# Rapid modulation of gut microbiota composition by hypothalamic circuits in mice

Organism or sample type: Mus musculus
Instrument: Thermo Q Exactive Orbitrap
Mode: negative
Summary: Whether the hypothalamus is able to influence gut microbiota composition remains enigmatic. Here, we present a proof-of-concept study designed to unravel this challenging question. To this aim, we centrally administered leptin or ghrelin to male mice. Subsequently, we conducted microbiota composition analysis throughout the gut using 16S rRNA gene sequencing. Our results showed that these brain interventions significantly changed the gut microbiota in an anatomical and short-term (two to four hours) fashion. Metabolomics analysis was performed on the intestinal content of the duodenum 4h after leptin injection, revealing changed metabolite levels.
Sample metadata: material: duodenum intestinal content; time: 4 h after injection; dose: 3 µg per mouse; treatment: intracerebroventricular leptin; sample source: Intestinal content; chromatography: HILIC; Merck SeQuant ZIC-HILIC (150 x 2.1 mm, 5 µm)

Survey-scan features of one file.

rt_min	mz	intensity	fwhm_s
1.11	132.050	2.3e5	20
1.11	554.317	1.6e5	17
1.11	144.047	9.4e4	13
1.11	153.032	9.2e4	23
1.11	885.552	5.3e4	13
1.11	82.946	4.7e4	20
1.11	84.944	3.9e4	13
1.11	857.520	3.0e4	13
1.17	148.045	7.1e5	20
1.17	138.021	5.7e5	13
1.17	257.176	4.0e5	13
1.17	185.083	3.9e5	10
1.17	121.006	3.3e5	13
1.17	134.896	2.9e5	43
1.17	280.061	2.7e5	13
1.17	185.119	2.7e5	20
1.17	233.155	2.0e5	13
1.17	126.021	9.4e4	13
1.17	156.006	8.5e4	13
1.17	136.053	7.2e4	17
1.17	137.000	6.8e4	23
1.17	92.976	5.8e4	13
1.17	69.009	5.5e4	20
1.17	388.969	4.5e4	13
1.23	141.925	6.3e5	13
1.23	392.229	5.6e5	13
1.23	281.099	5.2e5	17
1.23	253.181	3.8e5	20
1.23	140.987	2.0e5	13
1.23	365.210	1.6e5	13
1.23	171.067	1.3e5	30
1.23	118.017	1.3e5	20
1.23	109.042	1.0e5	20
1.23	107.995	5.2e4	13
1.28	329.233	8.3e5	13
1.28	201.114	7.1e5	10
1.28	134.001	4.9e5	16
1.28	218.966	4.7e5	29
1.28	101.025	3.6e5	10
1.28	79.957	1.9e5	27
1.28	351.218	1.6e5	16
1.28	220.963	1.4e5	19
1.34	373.260	9.0e5	10
1.34	377.158	5.0e5	17
1.34	143.036	3.7e5	39
1.34	71.014	3.2e5	19
1.34	239.129	3.2e5	10
1.34	159.067	3.1e5	30
1.34	145.088	2.8e5	10
1.34	387.239	2.3e5	23
1.34	229.004	2.0e5	13
1.34	269.176	1.4e5	10
1.34	369.229	1.3e5	13
1.34	347.187	1.2e5	10
1.34	269.139	1.0e5	13
1.34	100.005	7.8e4	13
1.34	118.052	6.5e4	33
1.39	214.109	5.7e5	23
1.39	133.016	5.6e5	16
1.39	144.925	4.6e5	23
1.39	278.105	4.1e5	29
1.39	349.202	3.3e5	13
1.39	163.041	3.2e5	23
1.39	100.935	2.4e5	13
1.39	149.047	2.1e5	13
1.39	337.205	1.8e5	23
1.39	365.197	1.2e5	19
1.39	297.171	1.2e5	13
1.39	381.192	6.3e4	40
1.39	183.056	6.1e4	46
1.45	467.299	8.5e5	16
1.45	216.124	7.6e5	10
1.45	235.065	7.1e5	19
1.45	389.255	5.3e5	13
1.45	293.179	4.9e5	19
1.45	363.218	2.9e5	13
1.45	243.124	2.9e5	13
1.45	191.011	1.7e5	29
1.45	165.031	1.5e5	19
1.45	161.047	8.0e4	33
1.45	183.001	6.6e4	26
1.50	61.988	8.3e5	13
1.50	176.039	6.9e5	10
1.50	296.981	6.7e5	13
1.50	79.957	5.2e5	16
1.50	116.908	4.2e5	19
1.50	142.052	3.8e5	16
1.50	118.905	3.3e5	20
1.50	138.972	3.3e5	16
1.50	301.166	2.7e5	10
1.50	453.286	2.7e5	10
1.50	183.005	2.3e5	52
1.50	403.235	2.1e5	20
1.50	391.179	2.1e5	13
1.50	251.060	1.9e5	19
1.50	162.983	1.8e5	16
1.50	151.041	1.1e5	16
1.55	253.042	8.3e5	13
1.55	89.031	6.6e5	10
1.55	89.019	4.9e5	13
1.55	349.241	4.9e5	16
1.55	188.950	4.4e5	23
1.55	416.212	4.3e5	13
1.55	344.154	4.1e5	16
1.55	368.155	3.4e5	23
1.55	87.009	2.8e5	26
1.55	395.207	2.3e5	13
1.55	233.049	1.7e5	26
1.61	363.018	5.2e5	16
1.61	340.225	3.1e5	16
1.61	239.026	1.5e5	16
1.61	399.203	1.5e5	23
1.66	204.982	7.4e5	13
1.66	401.218	4.5e5	23
1.66	260.023	3.8e5	13
1.66	174.024	6.9e4	13
1.72	261.007	5.2e5	13
1.72	137.037	4.1e5	16
1.72	311.023	3.3e5	23
1.72	836.340	1.2e5	13
1.77	188.094	7.4e5	16
1.77	380.160	6.0e5	10
1.77	379.213	4.6e5	23
1.77	133.052	4.1e5	16
1.77	279.000	3.1e5	10
1.77	377.197	2.8e5	13
1.77	84.010	2.4e5	10
1.77	415.199	1.8e5	10
1.77	230.104	1.8e5	20
1.77	303.083	1.8e5	10
1.77	101.025	1.3e5	43
1.77	423.275	4.7e4	29
1.82	71.014	7.7e5	13
1.82	241.120	7.1e5	13
1.82	273.037	5.5e5	16
1.82	275.023	2.6e5	13
1.82	492.279	1.8e5	10
1.82	275.035	1.6e5	16
1.82	90.981	1.3e5	99
1.82	425.218	7.7e4	26
1.82	414.221	6.3e4	36
1.88	274.039	7.2e5	16
1.88	480.279	7.1e5	13
1.88	527.267	7.1e5	13
1.88	374.164	5.1e5	13
1.88	152.988	4.1e5	13
1.88	416.211	3.6e5	10
1.88	231.932	3.1e5	23
1.88	418.227	2.7e5	23
1.88	360.185	2.7e5	20
1.88	153.020	1.8e5	10
1.88	79.957	1.8e5	29
1.88	213.041	1.7e5	20
1.88	276.018	1.7e5	23
1.88	127.041	1.4e5	20
1.88	411.203	1.2e5	36
1.88	162.840	1.1e5	20
1.88	73.029	9.7e4	13
1.88	467.230	9.4e4	13
1.88	160.843	8.4e4	13
1.88	476.231	7.7e4	16
1.88	409.189	6.9e4	13
1.88	311.169	6.8e4	16
1.88	318.138	6.6e4	33
1.93	151.045	8.1e5	10
1.93	360.149	7.2e5	20
1.93	350.107	6.6e5	13
1.93	362.164	4.8e5	13
1.93	193.018	4.7e5	13
1.93	368.154	4.2e5	13
1.93	389.091	3.7e5	10
1.93	91.030	3.4e5	13
1.93	317.034	3.2e5	16
1.93	498.289	3.1e5	16
1.93	425.091	3.1e5	16
1.93	259.022	1.5e5	20
1.93	166.016	8.0e4	20
1.93	149.048	7.1e4	46
1.93	137.025	7.0e4	33
1.93	152.000	4.4e4	20
1.99	385.187	7.6e5	16
1.99	323.062	6.0e5	20
1.99	103.982	2.3e5	13
1.99	243.968	1.2e5	52
1.99	427.257	8.7e4	23
1.99	402.222	5.8e4	16
2.04	180.880	6.0e5	20
2.04	60.254	2.1e5	10
2.04	247.076	1.3e5	13
2.04	888.681	1.3e5	13
2.04	157.015	1.2e5	20
2.10	235.065	5.6e5	13
2.10	85.030	5.4e5	20
2.10	525.252	5.2e5	10
2.10	290.052	5.2e5	10
2.10	74.025	3.7e5	10
2.10	182.997	2.7e5	75
2.10	83.014	2.1e5	13
2.10	412.180	2.0e5	16
2.10	383.171	1.9e5	23
2.10	378.160	1.7e5	20
2.10	127.005	1.3e5	33
2.10	259.005	8.8e4	17
2.10	478.317	8.2e4	20
2.15	236.005	8.3e5	23
2.15	532.244	8.0e5	13
2.15	281.051	4.8e5	17
2.15	367.087	4.7e5	17
2.15	249.025	3.9e5	13
2.15	442.230	3.5e5	13
2.15	377.197	2.0e5	13
2.15	300.952	7.7e4	13
2.15	368.937	7.7e4	17
2.15	109.042	4.3e4	27
2.21	272.125	7.2e5	10
2.21	332.979	4.6e5	17
2.21	277.086	3.6e5	20
2.21	182.982	3.6e5	75
2.21	334.976	3.2e5	13
2.21	117.057	3.1e5	53
2.21	631.350	2.5e5	40
2.21	286.130	2.2e5	13
2.21	464.302	2.1e5	17
2.21	268.997	2.0e5	13
2.21	73.971	1.9e5	66
2.21	188.951	1.5e5	20
2.21	399.166	1.1e5	13
2.27	491.229	6.3e5	13
2.27	203.998	5.2e5	10
2.27	330.167	4.4e5	13
2.27	89.022	3.5e5	20
2.27	349.003	3.4e5	13
2.27	442.191	3.3e5	13
2.27	174.060	1.9e5	10
2.27	515.305	1.2e5	36
2.27	379.086	1.1e5	13
2.27	138.032	9.5e4	56
2.27	397.246	8.2e4	20
2.27	183.056	6.8e4	219
2.27	404.175	5.9e4	13
2.27	121.031	4.5e4	20
2.27	320.154	3.6e4	20
2.32	376.144	8.7e5	17
2.32	253.018	7.4e5	13
2.32	258.008	5.6e5	13
2.32	381.229	5.0e5	17
2.32	91.001	4.9e5	43
2.32	356.154	4.2e5	17
2.32	229.120	4.2e5	10
2.32	366.144	3.3e5	10
2.32	427.234	1.6e5	20
2.32	173.047	1.1e5	16
2.32	443.229	8.7e4	20
2.32	248.024	7.3e4	13
2.32	164.048	4.1e4	13
2.32	136.016	3.7e4	13
2.37	388.180	8.6e5	13
2.37	503.213	8.6e5	13
2.37	369.065	6.4e5	13
2.37	146.047	4.9e5	13
2.37	450.198	4.5e5	13
2.37	347.135	4.4e5	13
2.37	390.196	3.9e5	20
2.37	299.000	2.8e5	13
2.37	289.020	2.8e5	13
2.37	178.000	2.8e5	13
2.37	245.114	2.5e5	23
2.37	425.181	1.8e5	43
2.37	351.018	1.7e5	16
2.37	134.866	1.5e5	49
2.37	275.071	1.3e5	13
2.37	191.021	1.3e5	23
2.37	364.086	1.3e5	17
2.37	162.984	1.2e5	118
2.37	307.031	1.0e5	16
2.37	445.244	5.9e4	27
2.43	179.036	5.7e5	10
2.43	793.504	3.4e5	13
2.43	495.223	3.2e5	13
2.43	242.947	3.0e5	16
2.43	132.869	3.0e5	49
2.43	182.981	2.8e5	46
2.43	223.058	2.6e5	13
2.43	439.070	2.6e5	27
2.43	417.214	2.5e5	13
2.43	79.957	2.2e5	16
2.43	244.944	2.0e5	13
2.43	229.006	1.9e5	63
2.43	795.520	1.9e5	16
2.43	373.152	1.1e5	20
2.43	153.032	6.2e4	46
2.49	203.021	3.1e5	16
2.49	357.178	2.5e5	23
2.49	403.155	2.0e5	13
2.49	183.005	1.4e5	65
2.49	152.000	5.4e4	13
2.54	381.136	4.1e5	13
2.54	237.026	1.1e5	20
2.54	137.000	6.7e4	59
2.54	114.991	5.4e4	53
2.59	262.002	8.9e5	13
2.59	133.016	8.7e5	13
2.59	529.284	8.6e5	10
2.59	133.052	8.4e5	13
2.59	165.024	7.1e5	13
2.59	150.981	7.1e5	13
2.59	427.197	6.9e5	13
2.59	395.081	6.8e5	13
2.59	273.038	6.5e5	10
2.59	492.242	6.4e5	10
2.59	540.336	6.1e5	20
2.59	368.118	6.1e5	13
2.59	142.052	5.6e5	13
2.59	306.138	5.6e5	13
2.59	139.005	5.4e5	10
2.59	105.020	5.1e5	13
2.59	169.052	5.1e5	53
2.59	245.984	4.9e5	13
2.59	202.073	4.9e5	13
2.59	84.010	4.8e5	13
2.59	348.149	4.7e5	13
2.59	501.288	4.7e5	10
2.59	385.187	4.6e5	13
2.59	723.499	4.6e5	10
2.59	386.165	4.6e5	16
2.59	304.123	4.3e5	13
2.59	751.532	4.1e5	13
2.59	545.277	4.1e5	10
2.59	251.060	4.0e5	13
2.59	413.218	3.8e5	16
2.59	103.005	3.8e5	13
2.59	376.180	3.6e5	23
2.59	197.023	3.5e5	13
2.59	332.118	3.5e5	20
2.59	159.031	3.4e5	20
2.59	441.214	3.3e5	10
2.59	374.128	3.2e5	20
2.59	271.005	3.2e5	16
2.59	378.196	3.2e5	13
2.59	254.015	3.1e5	49
2.59	389.219	3.1e5	20
2.59	552.299	3.0e5	13
2.59	318.102	3.0e5	13
2.59	437.181	2.9e5	16
2.59	221.031	2.9e5	13
2.59	346.133	2.8e5	13
2.59	285.007	2.7e5	13
2.59	82.947	2.6e5	13
2.59	265.148	2.6e5	16
2.59	207.052	2.5e5	43
2.59	131.036	2.5e5	16
2.59	91.991	2.3e5	26
2.59	96.010	2.3e5	59
2.59	410.168	2.3e5	10
2.59	152.979	2.0e5	10
2.59	154.089	2.0e5	13
2.59	579.390	2.0e5	13
2.59	531.299	2.0e5	40
2.59	259.022	1.9e5	16
2.59	374.165	1.9e5	30
2.59	445.208	1.9e5	16
2.59	174.024	1.9e5	13
2.59	285.145	1.7e5	13
2.59	172.008	1.7e5	16
2.59	384.149	1.6e5	33
2.59	72.993	1.6e5	13
2.59	464.200	1.6e5	20
2.59	102.021	1.5e5	26
2.59	114.021	1.5e5	26
2.59	116.908	1.5e5	26
2.59	185.023	1.4e5	16
2.59	84.944	1.4e5	16
2.59	100.935	1.3e5	33
2.59	157.873	1.2e5	23
2.59	159.067	1.2e5	16
2.59	189.059	1.1e5	13
2.59	607.350	1.0e5	23
2.59	632.354	1.0e5	43
2.59	156.006	9.9e4	23
2.59	126.021	9.5e4	56
2.59	138.021	8.4e4	59
2.59	446.186	8.0e4	16
2.59	100.005	6.9e4	43
2.59	418.191	6.8e4	20
2.65	68.995	8.7e5	16
2.65	320.117	7.9e5	13
2.65	250.068	7.2e5	10
2.65	130.931	5.6e5	16
2.65	510.290	5.2e5	16
2.65	362.164	4.9e5	20
2.65	225.047	4.5e5	10
2.65	83.026	4.0e5	53
2.65	354.138	3.3e5	16
2.65	217.036	3.1e5	13
2.65	699.500	3.1e5	20
2.65	304.086	3.0e5	10
2.65	431.193	2.9e5	16
2.65	296.982	2.8e5	16
2.65	369.215	2.7e5	13
2.65	124.078	2.7e5	10
